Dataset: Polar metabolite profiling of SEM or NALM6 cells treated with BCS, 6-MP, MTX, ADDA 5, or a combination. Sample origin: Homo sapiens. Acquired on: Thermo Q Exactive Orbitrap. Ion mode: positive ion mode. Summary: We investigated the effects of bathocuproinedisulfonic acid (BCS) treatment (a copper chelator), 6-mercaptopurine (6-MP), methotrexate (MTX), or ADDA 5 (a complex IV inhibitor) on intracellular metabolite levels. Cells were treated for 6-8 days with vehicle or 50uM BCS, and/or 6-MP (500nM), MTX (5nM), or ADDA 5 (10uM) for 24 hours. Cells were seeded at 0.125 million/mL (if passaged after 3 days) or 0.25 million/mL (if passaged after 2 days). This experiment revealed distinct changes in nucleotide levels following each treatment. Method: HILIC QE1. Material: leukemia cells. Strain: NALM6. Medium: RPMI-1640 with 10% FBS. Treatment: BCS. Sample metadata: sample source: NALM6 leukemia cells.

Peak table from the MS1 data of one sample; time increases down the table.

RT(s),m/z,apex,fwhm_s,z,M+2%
675,98.096,5.1e4,15,-,-
675,145.133,4.7e4,11,-,-
675,122.060,4.2e4,18,-,-
676,126.055,3.7e5,68,-,-
676,180.095,4.6e4,54,-,-
678,124.082,8.7e5,29,-,-
678,144.065,6.0e5,63,-,-
678,277.102,1.0e5,16,-,-
678,152.082,7.6e4,98,-,-
678,388.048,6.4e4,8,-,-
678,102.066,5.3e4,16,-,-
678,179.027,4.7e4,10,-,-
678,125.107,4.2e4,10,-,-
679,351.103,5.4e4,20,-,-
679,163.097,5.0e4,13,-,-
679,437.091,4.7e4,10,-,-
679,142.097,4.6e4,15,-,-
679,130.061,4.0e4,16,-,-
679,352.053,3.8e4,13,-,-
681,381.170,5.6e4,52,-,-
683,454.096,3.6e5,11,1,-
683,475.082,7.1e4,33,-,-
683,136.075,5.6e4,23,-,-
683,168.029,5.1e4,33,-,-
683,113.042,4.4e4,11,-,-
684,675.167,9.8e4,20,-,-
684,182.091,8.1e4,28,-,-
684,237.196,5.9e4,52,-,-
684,428.083,4.8e4,15,-,-
686,323.015,5.3e4,20,-,-
686,267.118,4.0e4,16,-,-
688,263.087,2.6e5,18,-,-
688,249.071,2.1e5,15,-,-
688,384.076,1.4e5,21,-,-
688,614.128,9.5e4,23,-,-
688,150.018,5.1e4,29,-,-
688,164.143,5.1e4,58,-,-
689,245.076,1.4e5,16,-,-
689,305.141,9.2e4,50,-,-
689,828.588,7.6e4,11,-,-
